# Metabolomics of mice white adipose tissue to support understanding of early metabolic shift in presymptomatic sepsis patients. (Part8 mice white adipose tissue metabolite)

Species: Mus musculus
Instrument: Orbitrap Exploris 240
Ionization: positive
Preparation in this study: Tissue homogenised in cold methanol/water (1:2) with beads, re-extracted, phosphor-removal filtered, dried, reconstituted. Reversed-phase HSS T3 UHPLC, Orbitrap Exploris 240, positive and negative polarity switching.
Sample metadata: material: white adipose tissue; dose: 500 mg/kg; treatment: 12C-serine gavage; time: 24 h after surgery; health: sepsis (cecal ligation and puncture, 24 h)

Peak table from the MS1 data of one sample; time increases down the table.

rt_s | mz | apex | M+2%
334 | 163.096 | 1.4e5 | -
334 | 191.091 | 9.3e4 | -
334 | 127.050 | 7.7e4 | -
334 | 188.068 | 5.8e4 | -
335 | 208.133 | 2.8e5 | -
335 | 184.170 | 1.2e5 | -
335 | 247.115 | 6.9e4 | -
336 | 384.772 | 5.3e5 | -
336 | 256.850 | 1.2e5 | -
337 | 300.217 | 4.9e5 | -
337 | 221.170 | 3.4e5 | -
337 | 241.154 | 5.8e4 | -
337 | 222.149 | 2.3e5 | -
337 | 359.104 | 1.2e5 | -
338 | 264.159 | 1.1e5 | -
338 | 467.348 | 1.0e5 | -
338 | 234.178 | 8.3e4 | -
339 | 136.112 | 8.7e4 | -
339 | 128.143 | 6.0e4 | -
339 | 159.065 | 1.7e5 | -
339 | 141.055 | 8.9e4 | -
340 | 176.092 | 1.4e5 | -
340 | 180.102 | 8.0e4 | -
341 | 217.105 | 4.3e5 | -
341 | 177.112 | 4.3e5 | -
341 | 127.075 | 1.2e5 | -
341 | 212.149 | 1.0e5 | -
341 | 145.086 | 5.7e4 | -
342 | 241.215 | 2.4e5 | -
342 | 137.046 | 9.7e4 | -
342 | 251.077 | 8.6e4 | -
342 | 431.819 | 5.2e4 | -
343 | 318.191 | 1.1e5 | -
344 | 137.970 | 5.3e4 | -
345 | 282.883 | 8.1e4 | -
345 | 250.144 | 8.1e4 | -
345 | 179.091 | 7.5e4 | -
345 | 484.828 | 5.5e4 | -
345 | 485.811 | 5.5e4 | -
345 | 73.028 | 5.4e4 | -
346 | 300.202 | 3.7e5 | -
346 | 293.191 | 2.1e5 | -
346 | 283.175 | 2.0e5 | -
346 | 264.188 | 1.7e5 | -
346 | 263.889 | 1.5e5 | -
346 | 585.375 | 1.3e5 | -
346 | 346.222 | 2.0e5 | -
347 | 664.786 | 1.2e5 | -
348 | 242.100 | 3.8e5 | -
348 | 202.107 | 1.7e5 | -
348 | 90.055 | 1.4e5 | -
348 | 265.196 | 1.1e5 | -
348 | 184.097 | 7.3e4 | -
349 | 269.159 | 4.9e5 | -
349 | 286.186 | 5.9e4 | -
349 | 384.115 | 5.6e4 | -
350 | 234.178 | 2.5e5 | -
350 | 193.138 | 2.3e5 | -
350 | 206.139 | 2.2e5 | -
350 | 467.348 | 1.8e5 | -
350 | 441.332 | 9.3e4 | -
351 | 254.094 | 2.4e5 | -
351 | 196.170 | 2.1e5 | -
351 | 165.112 | 7.4e4 | -
351 | 181.072 | 6.0e4 | -
351 | 284.134 | 5.4e4 | -
351 | 285.217 | 7.0e4 | -
353 | 115.039 | 2.5e5 | -
353 | 252.109 | 1.8e5 | -
354 | 362.759 | 1.1e5 | -
354 | 135.102 | 2.4e5 | -
354 | 157.083 | 1.8e5 | -
354 | 117.091 | 1.7e5 | -
354 | 152.128 | 5.8e4 | -
355 | 269.160 | 4.2e5 | -
355 | 270.155 | 2.1e5 | -
355 | 292.201 | 1.7e5 | -
355 | 155.070 | 1.3e5 | -
355 | 255.207 | 7.9e4 | -
355 | 175.036 | 5.9e4 | -
356 | 258.170 | 3.9e5 | -
356 | 300.199 | 1.4e5 | -
356 | 127.075 | 1.2e5 | -
356 | 375.767 | 1.1e5 | -
356 | 599.390 | 8.8e4 | -
356 | 235.118 | 6.8e4 | -
356 | 85.065 | 5.5e5 | -
356 | 159.102 | 3.7e5 | -
356 | 264.188 | 3.3e5 | -
356 | 585.375 | 2.9e5 | -
356 | 131.070 | 8.0e4 | -
356 | 71.049 | 6.8e4 | -
357 | 95.060 | 1.9e5 | -
357 | 142.086 | 7.2e4 | -
358 | 344.228 | 3.6e5 | -
358 | 526.863 | 2.7e5 | -
358 | 198.185 | 6.6e4 | -
359 | 165.112 | 2.5e5 | -
359 | 183.149 | 1.6e5 | -
359 | 103.075 | 1.1e5 | -
359 | 199.108 | 6.6e4 | -
361 | 261.131 | 3.8e5 | -
361 | 177.112 | 2.8e5 | -
361 | 362.759 | 2.3e5 | -
361 | 186.112 | 8.7e4 | -
361 | 242.175 | 1.2e5 | -
361 | 168.102 | 5.4e4 | -
361 | 195.113 | 5.4e4 | -
362 | 351.243 | 5.8e5 | -
362 | 526.361 | 4.3e5 | -
362 | 375.767 | 2.2e5 | -
362 | 178.134 | 1.5e5 | -
362 | 402.212 | 1.1e5 | -
363 | 157.086 | 1.8e5 | -
363 | 142.159 | 1.2e5 | -
363 | 139.075 | 8.8e4 | -
363 | 263.684 | 6.3e4 | -
363 | 313.186 | 3.9e5 | -
363 | 208.133 | 1.3e5 | -
364 | 292.201 | 2.8e5 | -
364 | 330.212 | 1.6e5 | -
364 | 347.145 | 1.4e5 | -
364 | 583.395 | 6.6e4 | -
365 | 135.102 | 4.3e5 | -
365 | 117.091 | 3.2e5 | -
365 | 152.128 | 1.0e5 | -
365 | 168.138 | 6.8e4 | -
365 | 157.083 | 3.5e5 | -
365 | 434.780 | 1.8e5 | -
366 | 328.160 | 1.4e5 | -
366 | 398.770 | 5.3e4 | -
367 | 388.254 | 2.9e5 | -
367 | 203.091 | 1.1e5 | -
368 | 222.149 | 3.9e5 | -
368 | 113.096 | 3.5e5 | -
368 | 158.118 | 2.8e5 | -
368 | 203.139 | 1.8e5 | -
368 | 95.086 | 1.6e5 | -
368 | 306.782 | 7.6e4 | -
368 | 219.123 | 6.1e4 | -
368 | 313.186 | 3.2e5 | -
368 | 177.112 | 1.7e5 | -
368 | 241.095 | 8.3e4 | -
369 | 314.181 | 6.0e5 | -
369 | 297.154 | 4.6e5 | -
369 | 146.118 | 1.7e5 | -
369 | 667.951 | 7.8e4 | -
369 | 334.730 | 7.5e4 | -
370 | 188.071 | 5.5e5 | -
370 | 205.097 | 2.8e5 | -
370 | 282.170 | 1.8e5 | -
370 | 334.479 | 1.2e5 | -
370 | 405.778 | 9.6e4 | -
370 | 187.144 | 5.6e4 | -
370 | 685.392 | 5.3e4 | -
370 | 179.128 | 1.6e5 | -
370 | 184.144 | 1.1e5 | -
370 | 227.089 | 7.0e4 | -
371 | 445.636 | 2.4e5 | -
371 | 708.076 | 1.9e5 | -
371 | 531.560 | 1.6e5 | -
371 | 531.309 | 1.0e5 | -
372 | 209.138 | 4.1e5 | -
372 | 177.076 | 1.2e5 | -
372 | 433.791 | 1.2e5 | -
372 | 199.097 | 1.8e5 | -
372 | 216.123 | 9.9e4 | -
372 | 156.152 | 6.2e4 | -
372 | 160.133 | 6.0e4 | -
373 | 173.081 | 3.1e5 | -
373 | 171.115 | 2.5e5 | -
373 | 109.101 | 1.6e5 | -
373 | 185.115 | 1.1e5 | -
373 | 305.157 | 9.1e4 | -
373 | 517.356 | 8.1e4 | -
374 | 374.239 | 3.3e5 | -
374 | 73.065 | 2.6e5 | -
374 | 190.107 | 2.2e5 | -
374 | 357.212 | 1.9e5 | -
374 | 137.060 | 1.3e5 | -
374 | 195.063 | 1.2e5 | -
374 | 66.600 | 6.7e4 | -
374 | 432.280 | 2.2e5 | -
374 | 264.159 | 5.5e4 | -
376 | 372.186 | 3.5e5 | -
376 | 171.065 | 6.3e4 | -
376 | 187.144 | 1.9e5 | -
376 | 170.117 | 1.3e5 | -
377 | 209.138 | 5.5e5 | -
377 | 157.086 | 1.2e5 | -
377 | 133.076 | 1.1e5 | -
378 | 69.070 | 6.5e4 | -
378 | 175.096 | 6.0e4 | -
378 | 122.096 | 2.0e5 | -
378 | 330.212 | 1.7e5 | -
378 | 360.238 | 6.1e4 | -
378 | 183.050 | 5.6e4 | -
379 | 294.861 | 5.0e5 | -
379 | 169.086 | 3.6e5 | -
379 | 227.175 | 3.5e5 | -
